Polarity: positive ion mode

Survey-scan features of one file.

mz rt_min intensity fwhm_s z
265.955 16.91 6.1e1 5 -
672.575 16.91 4.9e1 7 -
647.562 16.91 4.7e1 7 -
524.479 16.91 4.1e1 5 -
663.589 16.91 4.0e1 3 -
700.606 16.91 3.4e1 4 -
615.515 16.91 3.2e1 7 -
498.460 16.91 2.9e1 4 -
146.984 16.91 2.8e1 4 -
557.439 16.91 2.3e1 5 -
494.422 16.91 2.2e1 5 -
569.817 16.91 1.2e1 4 -
554.520 16.92 5.3e1 8 -
692.630 16.92 4.8e1 10 -
670.573 16.92 4.4e1 21 -
686.581 16.92 3.9e1 9 -
668.562 16.92 3.9e1 5 -
730.659 16.92 2.8e1 7 -
304.955 16.92 2.3e1 4 -
487.328 16.92 1.9e1 4 -
530.797 16.92 1.2e1 2 -
644.559 16.93 6.0e1 7 -
674.592 16.93 6.0e1 6 -
614.504 16.93 5.7e1 8 -
623.570 16.93 5.0e1 6 -
565.496 16.93 4.5e1 3 -
696.598 16.93 4.4e1 3 -
687.585 16.93 3.2e1 4 -
430.890 16.93 2.8e1 6 -
469.900 16.93 2.6e1 4 -
664.609 16.94 6.1e1 10 -
540.503 16.94 4.9e1 6 -
619.537 16.94 4.8e1 7 -
273.155 16.94 4.1e1 11 -
666.645 16.94 3.8e1 5 -
229.135 16.94 3.1e1 5 -
611.586 16.94 2.9e1 7 -
362.909 16.94 2.3e1 6 -
513.487 16.94 1.5e1 7 -
576.507 16.95 6.5e1 3 -
718.651 16.95 3.8e1 4 -
534.455 16.95 3.4e1 6 -
525.467 16.95 2.5e1 3 -
585.466 16.95 2.4e1 11 -
442.271 16.95 2.1e1 3 -
518.427 16.95 1.9e1 8 -
226.949 16.96 6.0e1 8 -
631.535 16.96 4.9e1 3 -
182.186 16.96 3.1e1 10 -
495.417 16.96 1.6e1 5 -
620.564 16.96 7.2e1 4 -
629.511 16.96 4.2e1 4 -
521.443 16.96 1.8e1 6 -
278.199 16.97 3.4e1 3 -
684.599 16.97 2.8e1 3 -
681.547 16.97 2.5e1 3 -
717.536 16.97 1.2e1 4 -
175.148 16.99 5.2e1 6 -
268.254 16.99 4.6e1 3 -
593.367 16.99 3.3e1 8 -
248.155 16.99 3.2e1 2 -
323.312 16.99 3.2e1 4 -
376.295 17.00 7.1e1 5 -
392.285 17.00 5.7e1 4 -
680.641 17.00 4.9e1 6 -
254.237 17.00 4.8e1 3 -
240.223 17.00 4.1e1 4 -
282.268 17.00 3.6e1 3 -
193.154 17.01 6.6e1 5 -
211.162 17.01 4.8e1 4 -
175.145 17.01 4.5e1 5 -
221.169 17.01 3.3e1 5 -
726.612 17.01 2.1e1 9 -
637.461 17.01 1.7e1 4 -
226.177 17.01 7.0e1 4 -
173.130 17.01 2.2e1 4 -
265.951 17.03 5.2e1 3 -
609.565 17.04 5.8e1 7 -
656.552 17.04 5.5e1 10 -
695.604 17.04 4.8e1 5 -
663.588 17.04 4.5e1 5 -
552.499 17.05 7.2e1 2 -
658.566 17.05 6.5e1 9 -
728.613 17.05 3.1e1 4 -
521.453 17.05 1.7e1 2 -
576.510 17.06 6.8e1 4 -
624.592 17.06 6.6e1 3 -
663.603 17.06 4.7e1 7 -
579.511 17.07 5.1e1 6 -
700.614 17.07 5.0e1 5 -
229.132 17.07 2.9e1 4 -
742.643 17.07 2.4e1 4 -
508.898 17.07 1.5e1 5 -
672.574 17.07 7.5e1 7 1
563.485 17.07 5.2e1 9 -
553.512 17.07 4.6e1 2 -
546.456 17.07 4.1e1 6 -
665.613 17.07 3.6e1 3 -
215.124 17.07 2.5e1 3 -
480.422 17.07 2.2e1 4 -
630.528 17.08 7.3e1 6 -
638.611 17.08 7.2e1 6 -
647.571 17.08 6.7e1 7 -
593.537 17.08 6.6e1 5 -
526.500 17.08 5.6e1 6 -
631.544 17.08 5.6e1 11 -
574.492 17.08 5.4e1 9 -
603.506 17.08 4.6e1 7 -
129.991 17.08 3.4e1 6 -
482.434 17.08 2.7e1 11 -
717.641 17.08 2.6e1 5 -
747.459 17.09 6.2e1 7 -
633.559 17.09 6.1e1 6 -
672.585 17.09 5.7e1 6 -
565.501 17.09 5.7e1 3 -
637.572 17.09 4.8e1 8 -
273.157 17.09 4.8e1 10 -
535.453 17.09 3.5e1 3 -
613.499 17.09 3.4e1 5 -
484.462 17.09 2.8e1 7 -
468.417 17.09 1.7e1 5 -
575.360 17.09 1.6e1 3 -
644.549 17.10 6.6e1 3 -
589.491 17.10 4.6e1 7 -
659.566 17.10 4.5e1 7 -
700.599 17.10 4.4e1 9 -
559.460 17.10 3.3e1 7 -
736.491 17.10 3.0e1 5 -
736.678 17.10 2.8e1 3 -
1103.644 17.10 2.5e1 6 -
773.679 17.10 2.0e1 5 -
628.525 17.11 5.5e1 13 -
586.484 17.11 4.4e1 6 -
1103.610 17.11 2.8e1 5 -
585.457 17.11 2.6e1 6 -
588.501 17.12 6.2e1 6 -
577.495 17.12 5.7e1 5 -
534.460 17.12 4.5e1 9 -
560.462 17.12 4.1e1 9 -
362.905 17.12 3.4e1 9 -
533.439 17.12 3.0e1 10 -
170.093 17.12 1.5e1 5 -
704.637 17.12 5.1e1 7 -
506.434 17.12 2.8e1 4 -
767.490 17.12 1.8e1 4 -
124.092 17.12 1.7e1 8 -
517.418 17.12 1.2e1 3 -
623.580 17.13 6.8e1 8 -
579.522 17.13 6.4e1 5 -
540.511 17.13 6.1e1 4 -
656.559 17.13 6.1e1 6 -
551.488 17.13 4.3e1 9 -
129.987 17.13 4.0e1 9 -
599.475 17.13 3.2e1 6 -
146.982 17.13 3.0e1 20 -
740.627 17.13 2.3e1 4 -
607.546 17.14 7.3e1 9 -
536.474 17.14 6.5e1 6 -
645.548 17.14 6.0e1 7 -
600.501 17.14 5.4e1 8 -
629.515 17.14 3.7e1 5 -
686.147 17.14 2.9e1 7 -
496.456 17.14 2.9e1 3 -
509.442 17.14 2.8e1 5 -
860.518 17.14 2.0e1 10 -
478.400 17.14 1.8e1 8 -
554.390 17.14 1.6e1 5 -
565.509 17.15 5.2e1 2 -
537.472 17.15 5.1e1 8 -
859.542 17.15 2.9e1 5 -
555.531 17.15 2.8e1 4 -
498.869 17.15 2.0e1 4 -
516.403 17.15 1.4e1 4 -
621.561 17.16 7.2e1 16 -
639.575 17.16 5.6e1 3 -
229.136 17.16 3.7e1 10 -
521.445 17.16 3.1e1 4 -
511.467 17.16 2.9e1 3 -
393.277 17.16 1.7e1 7 -
197.971 17.16 1.7e1 10 -
638.595 17.17 7.4e1 5 -
642.538 17.17 5.9e1 22 -
663.610 17.17 5.5e1 2 -
684.153 17.17 4.7e1 7 1
597.564 17.17 4.1e1 8 -
506.429 17.17 3.5e1 7 -
584.572 17.17 3.4e1 5 -
103.959 17.17 1.9e1 4 -
554.525 17.18 6.9e1 5 -
420.297 17.18 6.2e1 9 -
655.539 17.18 5.3e1 7 -
730.652 17.18 4.0e1 5 -
532.444 17.18 3.7e1 6 -
304.960 17.18 3.6e1 28 -
859.523 17.18 3.2e1 5 -
625.488 17.18 3.1e1 4 -
531.341 17.18 2.5e1 4 -
548.472 17.18 6.6e1 16 -
595.553 17.18 6.4e1 13 -
549.474 17.18 4.8e1 5 -
569.532 17.18 4.8e1 4 -
572.482 17.18 3.4e1 4 -
525.479 17.18 2.9e1 4 -
326.859 17.18 2.4e1 18 -
493.423 17.18 1.9e1 4 -
623.572 17.19 7.4e1 14 -
562.489 17.19 6.8e1 12 -
654.554 17.19 6.1e1 8 -
487.337 17.19 4.8e1 11 -
717.622 17.19 4.8e1 4 -
498.464 17.19 4.0e1 5 1
520.448 17.19 3.6e1 13 -
547.454 17.19 3.1e1 20 -
542.535 17.19 2.9e1 6 -
635.574 17.20 7.5e1 15 -
443.295 17.20 4.8e1 9 -
758.655 17.20 2.7e1 7 -
158.964 17.21 7.0e1 31 -
668.575 17.21 6.7e1 6 -
637.581 17.21 6.4e1 5 -
522.456 17.21 6.2e1 3 -
560.475 17.21 5.0e1 14 -
561.465 17.21 4.6e1 11 -
510.458 17.21 3.9e1 5 -
537.871 17.21 2.9e1 11 -
772.617 17.21 2.3e1 6 -
614.509 17.22 5.8e1 4 -
536.481 17.22 5.5e1 4 -
584.562 17.22 5.0e1 4 -
575.479 17.22 4.6e1 9 -
726.609 17.22 3.5e1 7 -
535.455 17.22 3.2e1 5 -
518.428 17.22 2.6e1 6 -
484.454 17.22 2.5e1 5 -
713.608 17.22 2.3e1 3 -
217.098 17.22 2.0e1 11 -
753.650 17.22 1.9e1 5 -
607.548 17.23 7.1e1 7 -
413.242 17.23 5.6e1 9 -
661.588 17.23 5.0e1 3 -
641.530 17.23 4.4e1 6 -
508.445 17.23 4.1e1 14 -
182.189 17.23 3.3e1 14 -
464.361 17.23 2.2e1 5 -
495.431 17.23 1.7e1 12 -
478.409 17.23 1.7e1 5 -
259.143 17.23 1.6e1 3 -
605.534 17.23 6.8e1 7 -
574.486 17.23 6.2e1 5 -
524.477 17.23 5.9e1 17 -
600.493 17.23 5.4e1 6 -
571.457 17.23 4.6e1 6 -
512.476 17.23 3.9e1 14 -
442.274 17.24 6.6e1 8 -
659.574 17.24 5.7e1 6 -
534.462 17.24 5.4e1 8 -
684.577 17.24 5.0e1 8 1
586.495 17.24 4.9e1 8 -
551.494 17.24 4.3e1 6 -
469.888 17.24 4.2e1 11 -
575.361 17.24 3.5e1 6 -
326.866 17.24 2.0e1 4 -
576.862 17.24 1.7e1 4 -
602.512 17.25 7.2e1 6 -
588.499 17.25 7.1e1 6 -
603.506 17.25 5.5e1 9 -
586.482 17.25 4.5e1 8 -
744.647 17.25 4.3e1 4 -
655.528 17.25 3.4e1 4 -
760.637 17.25 3.1e1 3 -
102.096 17.25 2.4e1 12 -
749.669 17.25 1.9e1 4 -
579.511 17.26 6.8e1 11 -
522.465 17.26 5.2e1 10 -
659.559 17.26 5.1e1 6 -
487.328 17.26 4.6e1 6 -
611.581 17.26 4.5e1 6 -
468.426 17.26 1.7e1 6 -
656.552 17.27 5.5e1 5 -
572.470 17.27 5.2e1 11 -
391.266 17.27 2.4e1 6 -
511.458 17.27 2.4e1 8 -
763.688 17.27 2.3e1 4 -
635.565 17.28 7.4e1 5 -
565.502 17.28 6.3e1 7 -
666.624 17.28 6.0e1 4 -
682.592 17.28 5.3e1 3 -
730.643 17.28 5.2e1 10 -
556.527 17.28 3.6e1 5 -
639.483 17.28 2.8e1 3 -
701.623 17.28 2.2e1 3 -
605.521 17.29 7.5e1 6 -
704.632 17.29 6.2e1 10 -
643.531 17.29 5.1e1 19 -
597.560 17.29 5.0e1 3 -
362.904 17.29 4.1e1 6 -
215.117 17.29 2.8e1 9 -
528.505 17.29 2.7e1 6 -
103.962 17.29 1.3e1 6 -
658.564 17.29 7.4e1 12 -
581.529 17.29 6.4e1 25 -
696.603 17.29 5.5e1 4 -
567.525 17.29 5.3e1 18 -
598.558 17.29 4.7e1 5 -
496.447 17.29 3.4e1 6 -
602.518 17.30 7.3e1 4 -
591.517 17.30 5.5e1 4 -
615.504 17.30 5.4e1 8 -
273.156 17.30 4.8e1 6 -
551.493 17.30 4.6e1 3 -
531.340 17.30 2.7e1 3 -
530.797 17.30 2.0e1 8 -
540.506 17.31 6.9e1 31 -
718.631 17.31 6.0e1 6 -
129.991 17.31 4.8e1 21 -
498.469 17.31 3.2e1 15 -
505.417 17.31 2.4e1 6 -
197.976 17.31 2.3e1 5 -
491.389 17.31 1.5e1 5 -
647.558 17.32 6.4e1 7 -
651.604 17.32 5.5e1 13 -
686.467 17.32 4.7e1 7 -
469.897 17.32 4.2e1 10 -
685.578 17.32 3.9e1 2 -
691.632 17.32 3.9e1 4 -
525.486 17.32 3.3e1 11 -
762.662 17.32 2.7e1 5 -
750.456 17.32 2.1e1 4 -
513.480 17.32 2.1e1 3 -
462.827 17.32 1.2e1 6 -
623.583 17.33 6.7e1 3 -
659.573 17.33 4.8e1 4 -
626.494 17.33 2.9e1 3 -
483.424 17.33 1.6e1 6 -
427.269 17.33 1.5e1 4 -
537.469 17.34 4.5e1 5 -
710.604 17.34 4.3e1 5 -
583.548 17.34 4.0e1 6 -
909.562 17.34 3.2e1 4 -
215.121 17.34 3.0e1 4 -
750.621 17.34 2.4e1 5 -
536.470 17.34 6.6e1 8 -
629.519 17.34 5.4e1 7 -
362.911 17.34 4.3e1 5 -
709.586 17.34 2.5e1 4 -
304.278 17.34 1.4e1 5 -
619.537 17.35 6.9e1 4 -
704.622 17.35 6.9e1 11 -
702.602 17.35 6.8e1 4 -
588.496 17.35 6.5e1 5 -
595.542 17.35 6.3e1 5 -
675.583 17.35 5.4e1 4 -
563.491 17.35 5.0e1 4 -
522.457 17.35 4.6e1 6 -
612.496 17.35 4.1e1 6 -
569.529 17.35 3.9e1 4 -
865.534 17.35 3.8e1 4 -
401.913 17.35 3.5e1 7 -
480.415 17.35 2.3e1 6 -
645.546 17.36 6.0e1 4 -
617.518 17.36 5.4e1 4 -
712.606 17.36 3.8e1 4 -
689.618 17.36 3.8e1 4 -
802.720 17.36 2.4e1 7 -
102.095 17.36 2.3e1 8 -
621.562 17.37 6.8e1 6 -
548.475 17.37 6.1e1 14 -
526.491 17.37 5.9e1 13 1
549.472 17.37 4.9e1 5 -
657.554 17.37 4.4e1 12 -
861.611 17.37 2.8e1 4 -
537.878 17.37 2.6e1 6 -
456.290 17.37 1.4e1 5 -
462.817 17.37 1.2e1 6 -
571.564 17.37 1.1e1 7 -
567.515 17.38 5.5e1 7 -
670.568 17.38 4.8e1 8 -
677.616 17.38 4.7e1 4 -
537.484 17.38 3.7e1 3 -
494.435 17.38 3.5e1 9 -
197.970 17.38 2.4e1 4 -
497.459 17.38 1.5e1 5 -
259.143 17.38 1.5e1 4 -
501.835 17.38 1.4e1 8 -
702.622 17.39 6.8e1 5 -
718.643 17.39 6.0e1 4 -
611.575 17.39 5.5e1 4 -
600.483 17.39 4.6e1 5 -
627.513 17.39 4.4e1 6 -
433.300 17.39 2.3e1 9 -
124.092 17.39 1.4e1 3 -
656.562 17.40 5.8e1 8 -
700.609 17.40 5.4e1 7 -
273.160 17.40 4.7e1 8 -
587.482 17.40 4.5e1 9 -
419.286 17.40 4.3e1 8 -
740.630 17.40 2.9e1 4 -
186.146 17.40 2.8e1 7 -
521.438 17.40 2.8e1 10 -
550.490 17.40 7.0e1 10 -
